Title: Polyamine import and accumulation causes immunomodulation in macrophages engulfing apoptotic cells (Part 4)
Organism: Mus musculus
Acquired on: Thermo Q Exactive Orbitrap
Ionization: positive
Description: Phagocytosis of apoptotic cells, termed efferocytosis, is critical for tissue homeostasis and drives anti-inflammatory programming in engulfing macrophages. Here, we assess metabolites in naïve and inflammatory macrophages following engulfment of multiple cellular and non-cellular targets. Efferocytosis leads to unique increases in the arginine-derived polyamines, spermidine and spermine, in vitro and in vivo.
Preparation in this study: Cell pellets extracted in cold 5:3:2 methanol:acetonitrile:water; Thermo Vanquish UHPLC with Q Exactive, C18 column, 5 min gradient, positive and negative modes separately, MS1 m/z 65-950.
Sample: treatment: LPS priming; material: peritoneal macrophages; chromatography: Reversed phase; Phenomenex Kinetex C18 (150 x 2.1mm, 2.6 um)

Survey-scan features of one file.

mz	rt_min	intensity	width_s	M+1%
72.069	3.54	3.5e6	2	-
76.040	3.54	2.3e6	2	-
105.043	3.56	1.8e6	4	-
83.061	3.60	7.0e7	1	-
81.045	3.60	2.4e7	2	4
100.063	3.60	2.1e7	5	4
124.087	3.60	1.5e7	22	6
85.040	3.60	1.3e7	2	3
140.082	3.60	1.2e7	23	-
99.056	3.60	1.1e7	4	4
113.071	3.60	1.1e7	22	5
72.069	3.60	4.9e6	4	3
179.092	3.60	4.3e6	35	8
76.040	3.60	2.9e6	2	-
163.097	3.60	2.7e6	12	8
71.061	3.60	2.5e6	6	3
122.071	3.60	1.6e6	12	6
76.040	3.62	2.4e6	1	-
72.069	3.63	3.8e6	2	-
84.064	3.63	3.2e6	4	-
85.040	3.65	9.8e6	2	-
76.040	3.65	2.4e6	2	-
71.061	3.65	2.1e6	3	-
83.061	3.68	6.6e7	2	3
85.040	3.68	9.3e6	2	-
85.040	3.70	8.2e6	2	-
83.061	3.71	5.4e7	1	0
100.063	3.71	1.6e7	5	-
81.045	3.71	1.6e7	3	-
99.056	3.71	6.9e6	3	-
72.069	3.71	3.9e6	4	-
84.064	3.72	2.6e6	3	-
83.061	3.73	4.9e7	2	0
81.045	3.73	1.5e7	2	-
85.040	3.74	7.4e6	2	-
89.069	3.77	2.6e7	1	4
226.951	3.77	1.6e7	1	-
110.072	3.77	1.3e7	2	5
153.138	3.77	8.8e6	2	9
158.964	3.77	7.9e6	1	-
294.938	3.77	3.8e6	1	-
69.046	3.77	3.3e6	1	-
210.977	3.77	2.9e6	1	-
362.925	3.77	2.8e6	1	-
144.113	3.77	2.4e6	1	-
130.098	3.77	2.4e6	1	-
88.068	3.77	1.6e6	1	-
124.087	3.78	1.3e8	2	6
101.071	3.78	5.8e7	2	4
105.043	3.78	4.7e7	1	4
247.166	3.78	1.7e7	2	12
97.076	3.78	1.2e7	2	4
74.097	3.78	6.5e6	3	5
125.082	3.78	5.3e6	2	-
138.103	3.78	4.5e6	2	-
123.092	3.78	3.4e6	2	-
102.034	3.78	3.3e6	1	-
109.076	3.78	3.0e6	2	-
165.113	3.78	2.9e6	2	-
150.128	3.78	2.2e6	2	-
150.103	3.78	1.9e6	2	-
125.107	3.78	1.9e6	2	-
148.087	3.78	1.6e6	1	-
211.946	3.78	1.6e6	1	-
127.087	3.78	1.6e6	1	-
122.096	3.78	1.5e6	2	-
184.985	3.78	1.8e8	2	4
226.011	3.78	7.3e7	2	7
144.982	3.78	2.9e7	2	3
207.017	3.78	2.1e7	2	8
133.033	3.78	2.0e7	2	-
332.915	3.78	1.7e7	1	-
334.911	3.78	1.6e7	1	-
140.996	3.78	1.5e7	2	-
182.022	3.78	1.3e7	2	-
188.978	3.78	9.0e6	2	-
132.032	3.78	8.5e6	2	-
143.959	3.78	6.1e6	2	-
142.991	3.78	5.3e6	2	-
89.507	3.78	4.8e6	2	-
184.017	3.78	4.5e6	2	-
69.994	3.78	4.4e6	1	-
98.961	3.78	4.2e6	1	-
109.022	3.78	3.9e6	2	-
230.004	3.78	3.7e6	2	-
336.907	3.78	3.7e6	1	-
134.031	3.78	3.6e6	2	-
91.006	3.78	3.1e6	2	-
110.023	3.78	2.4e6	1	-
190.978	3.78	2.4e6	3	-
145.954	3.78	2.3e6	2	-
315.929	3.78	2.1e6	1	-
322.886	3.78	2.0e6	1	-
284.910	3.78	1.9e6	2	-
152.047	3.78	1.9e6	2	-
329.918	3.78	1.8e6	1	-
324.882	3.78	1.7e6	1	-
142.983	3.78	1.7e6	2	-
166.097	3.78	1.6e6	2	-
86.097	3.78	1.6e6	2	-
125.972	3.78	1.6e6	2	-
111.020	3.79	1.0e9	2	0
131.533	3.79	5.8e8	2	1
112.018	3.79	3.9e8	2	0
83.061	3.79	2.4e8	4	-
132.531	3.79	2.3e8	2	0
139.988	3.79	1.5e8	2	4
181.014	3.79	7.6e7	2	4
90.507	3.79	7.2e7	2	-
132.035	3.79	6.2e7	2	-
156.990	3.79	4.3e7	2	4
112.520	3.79	2.5e7	2	-
98.512	3.79	1.2e7	1	-
99.513	3.79	1.0e7	2	-
112.518	3.79	1.0e7	1	-
185.983	3.79	7.3e6	2	12
198.017	3.79	6.9e6	2	-
143.981	3.79	6.4e6	2	-
181.988	3.79	6.3e6	2	-
215.983	3.79	6.2e6	2	-
120.026	3.79	5.7e6	2	-
113.519	3.79	4.9e6	1	-
91.008	3.79	4.2e6	1	-
100.510	3.79	3.9e6	2	-
217.979	3.79	3.7e6	2	-
115.964	3.79	2.9e6	2	-
174.956	3.79	2.8e6	2	-
314.942	3.79	2.6e6	1	-
98.014	3.79	2.6e6	3	-
118.028	3.79	2.5e6	2	-
200.012	3.79	2.4e6	2	-
140.986	3.79	2.3e6	2	-
176.492	3.79	2.1e6	1	-
121.023	3.79	1.9e6	2	-
137.107	3.79	1.8e6	2	-
165.991	3.79	1.7e6	2	-
160.983	3.79	1.7e6	2	-
70.992	3.79	1.7e6	2	-
138.541	3.79	1.6e6	2	-
111.519	3.79	6.3e7	2	-
109.522	3.79	3.7e7	2	-
94.046	3.79	1.6e7	2	-
195.993	3.79	1.4e7	4	-
108.023	3.79	1.0e7	4	-
116.524	3.79	9.2e6	3	-
330.915	3.79	5.3e6	2	-
125.530	3.79	5.1e6	3	-
149.988	3.79	4.1e6	3	-
100.012	3.79	3.6e6	2	-
237.019	3.79	3.4e6	3	-
95.044	3.79	2.7e6	2	-
151.035	3.79	2.3e6	2	-
88.509	3.79	1.8e6	2	-
168.998	3.79	1.7e6	3	-
157.988	3.79	1.6e6	2	-
199.015	3.79	1.6e6	2	-
94.547	3.79	1.5e6	2	-
122.547	3.80	1.4e8	2	1
167.012	3.80	5.7e7	2	5
81.521	3.80	2.8e7	2	-
102.536	3.80	2.5e7	2	-
130.522	3.80	1.6e7	4	4
123.049	3.80	1.5e7	2	-
167.998	3.80	1.4e7	5	4
90.526	3.80	1.2e7	4	-
208.039	3.80	1.1e7	2	7
165.983	3.80	7.7e6	4	-
104.031	3.80	6.6e6	3	-
68.994	3.80	6.3e6	1	-
125.986	3.80	5.9e6	2	-
312.942	3.80	5.5e6	2	-
97.992	3.80	5.0e6	6	-
140.951	3.80	4.7e6	3	-
102.533	3.80	4.1e6	3	-
137.037	3.80	3.4e6	3	-
178.990	3.80	2.6e6	5	-
126.972	3.80	2.3e6	4	-
99.532	3.80	2.3e6	4	-
271.915	3.80	2.2e6	2	-
181.977	3.80	2.2e6	3	-
103.032	3.80	2.0e6	2	-
193.006	3.80	1.8e6	3	-
119.014	3.80	1.6e6	5	-
82.023	3.80	1.5e6	2	-
139.018	3.81	2.3e7	5	4
138.995	3.81	2.0e7	2	5
174.999	3.81	4.7e6	2	16
180.021	3.81	3.8e6	3	-
180.044	3.81	2.7e6	5	-
131.035	3.81	2.3e6	3	-
161.494	3.81	2.1e6	2	22
102.038	3.81	1.9e6	2	-
102.037	3.81	1.9e6	2	-
183.985	3.81	1.6e6	2	17
110.020	3.81	1.0e9	3	-
182.985	3.81	1.8e8	3	3
109.023	3.81	6.5e7	3	3
196.016	3.81	2.8e7	4	5
130.533	3.81	2.5e7	3	-
224.011	3.81	2.0e7	3	8
205.017	3.81	1.7e7	2	6
141.958	3.81	1.1e7	3	-
328.914	3.81	1.0e7	2	-
180.989	3.81	1.0e7	2	4
223.988	3.81	9.7e6	9	-
169.977	3.81	5.0e6	3	-
88.510	3.81	5.0e6	3	-
90.009	3.81	4.9e6	3	-
200.995	3.81	3.7e6	3	-
163.990	3.81	3.5e6	3	-
117.028	3.81	3.0e6	3	-
175.492	3.81	2.9e6	3	19
287.888	3.81	2.3e6	2	-
318.886	3.81	2.1e6	2	-
97.969	3.81	2.1e6	2	-
194.021	3.81	1.6e6	4	-
129.536	3.81	1.5e6	3	-
137.987	3.81	1.5e6	3	-
110.522	3.82	1.1e8	3	-
98.512	3.82	7.9e7	2	-
99.014	3.82	4.4e6	2	-
77.999	3.82	1.7e6	3	-
97.515	3.82	4.3e6	3	12
119.026	3.83	1.7e6	5	-
98.513	3.83	5.4e7	2	-
90.007	3.83	1.9e6	3	-
84.058	3.83	1.8e6	17	-
83.061	3.84	2.3e8	2	5
282.910	3.84	1.5e7	11	-
346.008	3.86	4.5e6	6	11
280.915	3.86	1.6e6	12	-
83.061	3.86	2.2e8	2	-
266.937	3.86	1.9e6	6	-
90.507	3.87	3.5e6	2	-
98.512	3.90	2.9e7	2	-
90.507	3.90	2.5e6	3	-
81.521	3.90	5.9e6	2	-
283.910	3.90	2.0e6	10	-
83.061	3.92	1.9e8	4	-
68.994	3.92	2.1e6	3	-
98.512	3.93	4.3e7	2	-
81.521	3.93	3.8e6	2	-
89.507	3.94	4.0e7	2	-
68.994	3.95	3.1e6	2	-
115.017	3.95	2.7e6	3	-
110.521	3.95	5.0e7	2	-
89.507	3.95	4.5e7	11	-
81.521	3.95	3.4e6	7	-
90.507	3.95	2.4e6	3	-
110.016	3.96	3.4e6	6	-
213.982	3.97	1.3e7	9	-
172.956	3.97	1.5e7	9	3
138.995	3.97	8.6e6	13	-
110.521	3.98	5.0e7	4	-
224.011	3.98	1.0e7	11	-
215.979	3.98	3.7e6	8	-
68.994	3.98	3.5e6	7	-
155.990	3.98	3.3e6	22	-
88.510	3.98	2.3e6	6	-
318.886	3.98	2.0e6	8	-
83.061	3.98	1.6e8	3	-
110.017	3.98	2.4e6	11	-
98.512	4.00	6.0e7	3	1
135.530	4.00	1.7e6	17	-
90.009	4.01	1.9e6	11	-
154.990	4.03	2.0e8	22	4
182.985	4.03	1.3e8	25	4
152.995	4.03	1.2e7	22	-
180.989	4.03	7.0e6	25	-
328.914	4.03	6.6e6	15	-
74.097	4.03	5.6e6	8	-
153.993	4.03	4.1e6	18	17
110.016	4.03	3.0e6	8	-
83.061	4.04	1.3e8	4	-
109.524	4.04	1.8e6	11	-
110.519	4.04	4.4e6	9	-
98.512	4.05	5.8e7	2	-
200.995	4.05	3.5e6	30	-
90.507	4.05	2.2e6	5	-
88.510	4.05	2.2e6	7	-
81.521	4.07	2.2e6	2	-
109.023	4.09	2.1e7	11	-
83.061	4.09	1.1e8	1	5
83.061	4.10	9.9e7	2	-
186.956	4.11	6.9e6	24	-
68.994	4.11	2.1e6	2	-
137.987	4.11	1.8e6	25	-
199.987	4.11	3.1e7	13	4
304.891	4.11	2.3e6	15	-
197.992	4.11	1.9e6	13	-
169.977	4.12	1.2e7	15	3
227.982	4.12	5.4e6	12	6
90.507	4.12	1.8e6	3	-
168.484	4.12	1.5e6	10	-
102.034	4.14	2.4e7	13	-
83.061	4.14	9.4e7	4	-
89.507	4.14	2.4e7	2	-
171.993	4.14	1.1e7	13	3
279.018	4.14	3.4e6	16	13
68.994	4.14	1.9e6	4	-
74.097	4.16	6.4e6	9	-
110.024	4.17	2.0e6	10	-
83.061	4.20	6.6e7	1	-
89.507	4.20	2.1e7	2	-
158.961	4.20	2.1e7	25	-
115.017	4.21	3.6e6	28	-
128.951	4.21	3.2e6	34	-
110.016	4.21	1.7e6	3	-
68.994	4.21	1.5e6	2	-
83.061	4.21	6.3e7	3	-
287.888	4.26	2.2e6	29	-
83.061	4.27	4.8e7	5	-
98.512	4.27	6.6e7	1	-
77.999	4.29	2.0e6	27	-
130.966	4.29	1.6e6	36	-
98.512	4.30	7.6e7	4	-
113.964	4.30	5.2e7	34	2
141.958	4.30	2.2e7	39	-
97.515	4.30	4.9e6	38	-
99.014	4.30	4.5e6	39	-
111.969	4.30	3.1e6	33	-
81.521	4.30	1.5e6	6	-
170.096	4.34	4.0e6	58	-
115.964	4.34	1.8e6	3	-
83.061	4.35	2.9e7	2	-
131.974	4.37	1.4e7	34	-
170.985	4.37	1.5e6	36	-
98.512	4.41	6.6e7	6	-
90.526	4.41	7.9e6	14	-
159.969	4.42	1.3e7	11	3
74.097	4.42	7.7e6	27	-
83.061	4.44	2.1e7	3	-
115.964	4.44	1.7e6	5	-
115.964	4.46	1.5e6	3	-
98.512	4.50	5.4e7	6	-
89.507	4.50	5.8e6	2	-
115.964	4.53	1.5e6	2	-
89.507	4.56	4.7e6	2	-
159.969	4.57	1.3e7	7	-
76.040	4.59	5.9e6	47	-
89.507	4.61	3.6e6	9	-
159.969	4.65	1.2e7	2	-
74.097	4.67	7.0e6	9	-
159.969	4.69	1.0e7	3	-
76.040	4.77	5.9e6	11	-
110.020	4.79	1.8e7	5	-
159.969	4.82	7.5e6	1	-
76.040	4.85	5.9e6	2	-
74.097	4.85	6.7e6	5	-
74.097	4.90	6.3e6	3	-
83.061	4.91	1.3e7	2	-
76.040	4.92	5.6e6	3	-
102.034	4.94	8.6e6	8	-
98.513	4.95	1.8e7	1	-
102.034	4.99	8.6e6	2	-
